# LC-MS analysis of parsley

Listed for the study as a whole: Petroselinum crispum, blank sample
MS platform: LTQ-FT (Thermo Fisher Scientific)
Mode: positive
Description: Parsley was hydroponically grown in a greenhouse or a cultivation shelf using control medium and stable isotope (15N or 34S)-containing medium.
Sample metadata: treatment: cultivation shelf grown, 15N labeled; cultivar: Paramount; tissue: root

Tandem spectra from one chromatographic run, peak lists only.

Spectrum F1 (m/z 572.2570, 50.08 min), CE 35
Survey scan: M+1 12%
[424.7572,999],
[406.9337,856],
[231.0382,602],
[388.9896,591],
[361.0040,452],
[248.9429,444],
[343.0394,290],
[556.2582,227],
[553.3551,199],
[507.3332,197],
[498.0318,187],
[302.9419,142],
[320.9112,111],
[534.2905,96],
[261.0713,90],
[491.3192,85],
[506.5984,80],
[371.1990,76],
[277.2323,76],
[360.3819,73],
[554.4326,60],
[468.9990,57],
[442.1269,53],
[555.4549,51],
[535.2117,49],
[273.1505,47],
[391.3419,46],
[311.2744,44]

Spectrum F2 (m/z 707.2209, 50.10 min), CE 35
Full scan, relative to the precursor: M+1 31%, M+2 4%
[271.0738,999],
[433.0766,524],
[545.2497,76]

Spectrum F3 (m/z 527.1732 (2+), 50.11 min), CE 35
[453.1743,999],
[462.1166,595],
[518.0626,165],
[388.0772,137],
[488.9966,134],
[311.1693,111],
[453.8149,91],
[743.3787,79],
[410.0724,78],
[462.7625,63],
[424.1604,35],
[444.1854,32],
[613.2921,32],
[415.1569,31]

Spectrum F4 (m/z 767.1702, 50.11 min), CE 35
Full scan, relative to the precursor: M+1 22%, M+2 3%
[301.1283,999],
[549.2241,545],
[681.1547,118],
[635.2115,83],
[258.1603,77],
[519.2864,59],
[463.1572,41],
[749.2007,39],
[723.2862,35]

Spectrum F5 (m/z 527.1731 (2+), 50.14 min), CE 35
[453.1469,999],
[462.1830,735],
[489.1134,155],
[518.0949,155],
[388.1157,117],
[311.2056,110],
[410.1179,88],
[453.7773,87],
[743.3281,80],
[415.2868,35]

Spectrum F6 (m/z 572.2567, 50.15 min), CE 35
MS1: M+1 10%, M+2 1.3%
[406.9269,999],
[230.9245,701],
[424.9001,674],
[389.0527,592],
[248.9481,516],
[507.1674,466],
[360.9857,393],
[498.1943,300],
[343.0347,198],
[302.9725,194],
[553.3683,171],
[277.1547,166],
[424.2147,140],
[556.3577,139],
[534.1976,120],
[260.9433,119],
[491.2823,102],
[554.2897,98],
[469.2676,95],
[391.3699,86],
[371.0576,84],
[388.4006,82],
[563.0825,72],
[320.8511,67],
[555.7015,65],
[482.3609,63],
[453.5231,56],
[536.4212,56]

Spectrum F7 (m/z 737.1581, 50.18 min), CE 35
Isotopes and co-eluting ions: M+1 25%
[271.0724,999],
[605.0884,891],
[519.2248,351],
[651.1990,107],
[561.2068,61],
[719.2899,33]

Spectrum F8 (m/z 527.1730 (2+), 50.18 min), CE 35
[453.0936,999],
[462.0884,664],
[489.1301,221],
[518.0858,205],
[388.1241,106],
[453.8206,97],
[311.1807,95],
[743.2654,94],
[462.8588,89],
[410.0252,71],
[444.1874,40],
[415.2534,35],
[388.7991,31]

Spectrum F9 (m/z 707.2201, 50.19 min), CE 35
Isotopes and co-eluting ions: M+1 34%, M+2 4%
[271.0727,999],
[433.1353,547],
[545.2596,82],
[272.1102,44],
[434.0973,41]

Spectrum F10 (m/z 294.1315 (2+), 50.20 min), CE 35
[285.0865,999],
[311.0977,105],
[277.1651,87],
[259.2256,54],
[271.1552,39],
[216.0561,39]

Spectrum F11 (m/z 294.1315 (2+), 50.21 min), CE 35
[285.1044,999],
[311.1111,105],
[277.1737,71],
[259.1879,56],
[271.1816,49],
[276.1979,40],
[131.0316,36]

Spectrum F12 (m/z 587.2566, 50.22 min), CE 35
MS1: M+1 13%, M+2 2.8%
[277.1876,999],
[569.3334,518],
[407.3822,447],
[457.1825,192],
[439.2794,168],
[259.1347,157],
[568.2847,107],
[276.2018,98],
[551.2799,87],
[234.9790,45],
[575.9569,39],
[293.0251,39],
[497.3373,39],
[556.9401,36],
[511.3937,33],
[455.9707,32],
[355.3041,30],
[201.0343,30],
[542.7172,30]

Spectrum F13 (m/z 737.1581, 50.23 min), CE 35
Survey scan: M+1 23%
[271.1199,999],
[605.1522,812],
[519.2260,438],
[651.1607,111],
[561.1946,49],
[489.1260,35],
[719.2620,31],
[433.1984,31]

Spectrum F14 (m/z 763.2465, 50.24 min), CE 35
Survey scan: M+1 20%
[271.0620,999],
[433.1894,679],
[745.3180,443],
[744.3351,127],
[583.1358,117],
[601.2648,84],
[701.4161,80],
[565.2915,41],
[700.7652,33],
[539.3168,32],
[615.3443,30]

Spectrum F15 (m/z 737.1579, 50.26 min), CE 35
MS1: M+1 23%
[271.1531,999],
[605.0764,785],
[519.2450,344],
[651.1796,129],
[719.2889,35],
[693.2971,34],
[561.2643,31]

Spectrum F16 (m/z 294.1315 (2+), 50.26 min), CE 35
[285.0984,999],
[311.1249,110],
[277.2339,72],
[271.1524,69],
[259.2131,56],
[276.1178,41],
[216.1285,32]

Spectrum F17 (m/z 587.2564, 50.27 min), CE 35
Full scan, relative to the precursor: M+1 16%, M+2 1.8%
[277.1204,999],
[569.4311,871],
[407.3068,675],
[568.5897,297],
[259.1696,254],
[457.2526,230],
[405.2484,223],
[577.7208,192],
[543.4044,172],
[578.3988,116],
[551.3135,104],
[276.1504,88],
[504.4756,69],
[533.6059,67],
[513.2248,67],
[456.0742,67],
[421.2778,66],
[532.6609,63],
[406.4994,62],
[473.6892,61],
[506.2063,60],
[503.8558,59],
[378.9183,52],
[275.2571,47],
[305.3719,45],
[557.5347,45],
[283.2021,44],
[241.2631,41]

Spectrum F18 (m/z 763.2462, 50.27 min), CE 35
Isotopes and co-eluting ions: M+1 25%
[271.0831,999],
[433.1439,797],
[745.2651,732],
[744.4671,185],
[701.0572,138],
[583.3030,112],
[601.1609,100],
[565.3987,57],
[476.1623,31]

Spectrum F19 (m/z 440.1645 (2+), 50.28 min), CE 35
[365.9745,999],
[374.6180,429],
[430.6504,317],
[401.8921,255],
[375.2954,227],
[431.2770,194],
[421.4140,108],
[300.9326,90],
[572.3009,84],
[131.0527,55],
[309.2908,51],
[748.3851,46],
[371.2304,45],
[749.4672,42],
[730.2355,42],
[569.4673,38],
[408.4576,36],
[357.0240,34],
[731.5079,34],
[353.7339,30]

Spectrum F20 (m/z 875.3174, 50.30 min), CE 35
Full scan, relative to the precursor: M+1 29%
[745.2863,999],
[565.3879,710],
[857.4016,283],
[813.3900,132],
[727.3726,130],
[799.2845,128],
[385.3504,88],
[711.7412,72],
[744.5319,64],
[545.2747,57],
[831.6686,56],
[695.5358,47],
[846.4221,46],
[521.5290,37],
[701.5036,35]

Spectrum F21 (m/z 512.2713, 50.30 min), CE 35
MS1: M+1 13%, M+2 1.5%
[391.2830,999],
[390.4755,655],
[467.4166,395],
[494.2833,343],
[503.2975,203],
[495.2235,196],
[429.4033,168],
[487.9869,146],
[368.2702,131],
[469.6700,125],
[381.1999,125],
[338.7344,105],
[269.0070,91],
[438.2158,90],
[474.2725,85],
[485.5004,85],
[438.8167,85],
[505.8035,65],
[308.2476,58]

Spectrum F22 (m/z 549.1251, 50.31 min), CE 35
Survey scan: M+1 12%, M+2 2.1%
[301.1169,999],
[463.0654,263],
[505.1799,56],
[531.2678,52]

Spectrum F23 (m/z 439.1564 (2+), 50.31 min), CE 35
[365.0571,999],
[430.2414,912],
[374.1854,619],
[429.6257,511],
[400.5519,440],
[373.4427,398],
[401.2226,336],
[421.2313,165],
[747.3708,148],
[571.2136,131],
[729.2731,124],
[392.0948,106],
[567.3795,93],
[130.9298,87],
[746.4791,84],
[420.4859,77],
[599.1494,77],
[176.9455,69],
[407.1878,65],
[311.2096,64],
[355.6058,60],
[357.2206,54],
[356.3000,53],
[745.4094,48],
[146.8000,47],
[435.2086,45],
[601.1201,43],
[365.8467,43]

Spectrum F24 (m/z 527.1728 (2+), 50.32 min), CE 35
[462.3009,999],
[453.3281,959],
[489.3659,231],
[518.2375,226],
[311.1862,145],
[743.1884,112],
[388.3878,109],
[410.2928,67],
[518.8901,43],
[424.3972,42],
[415.2762,40],
[444.2086,37],
[595.3403,32],
[744.2538,32],
[181.0359,31],
[613.2504,31]

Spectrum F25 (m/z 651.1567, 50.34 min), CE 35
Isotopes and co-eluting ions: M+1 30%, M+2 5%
[271.1139,999],
[519.1537,648],
[565.0942,59],
[433.1931,54],
[475.1681,35]

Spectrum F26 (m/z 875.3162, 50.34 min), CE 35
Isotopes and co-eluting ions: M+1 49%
[745.3019,999],
[565.3533,977],
[831.2540,316],
[744.6942,238],
[727.3843,216],
[695.5760,171],
[799.4419,170],
[857.4048,144],
[801.8043,104],
[591.5076,103],
[813.7017,100],
[856.7039,71],
[836.3136,65],
[519.2896,64],
[521.1821,58],
[788.0668,58],
[514.9339,58],
[459.3240,55],
[698.6862,55],
[697.3304,51],
[517.0509,51],
[781.5645,51],
[669.1831,44],
[564.1637,41],
[678.9908,37],
[645.4615,37],
[771.4641,37],
[820.2775,34]

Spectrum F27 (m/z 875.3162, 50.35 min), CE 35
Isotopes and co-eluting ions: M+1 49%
[746.2267,999],
[745.3596,867],
[565.4063,757],
[858.4728,565],
[857.6624,304],
[728.4373,281],
[800.4568,204],
[832.4159,176],
[476.9899,174],
[836.8722,172],
[566.4312,127],
[577.4722,111],
[853.9019,106],
[683.3187,101],
[548.4647,100],
[684.0220,96],
[739.0832,95],
[813.3503,91],
[695.5570,86],
[681.3909,81],
[710.9175,77],
[495.0855,77],
[520.1489,77],
[839.7734,77],
[856.2775,77],
[746.8430,74],
[469.9275,63],
[770.3087,63]

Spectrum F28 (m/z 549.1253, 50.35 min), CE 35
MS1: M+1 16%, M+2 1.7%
[301.1057,999],
[463.1700,277],
[505.1684,63],
[531.0761,49]

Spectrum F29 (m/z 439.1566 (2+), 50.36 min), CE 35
[430.0211,999],
[365.0820,659],
[374.2242,250],
[401.1861,229],
[373.6201,213],
[400.5367,144],
[747.3316,116],
[571.3926,101],
[421.3167,92],
[392.0672,71],
[729.3179,69],
[356.2263,67],
[130.9775,58],
[435.2259,48],
[420.6222,43],
[599.2122,37],
[567.2664,31],
[177.0034,30]

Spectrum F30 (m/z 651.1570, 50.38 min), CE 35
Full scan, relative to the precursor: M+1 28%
[271.0940,999],
[519.1960,672],
[565.1639,63],
[433.0975,49],
[475.2662,37]
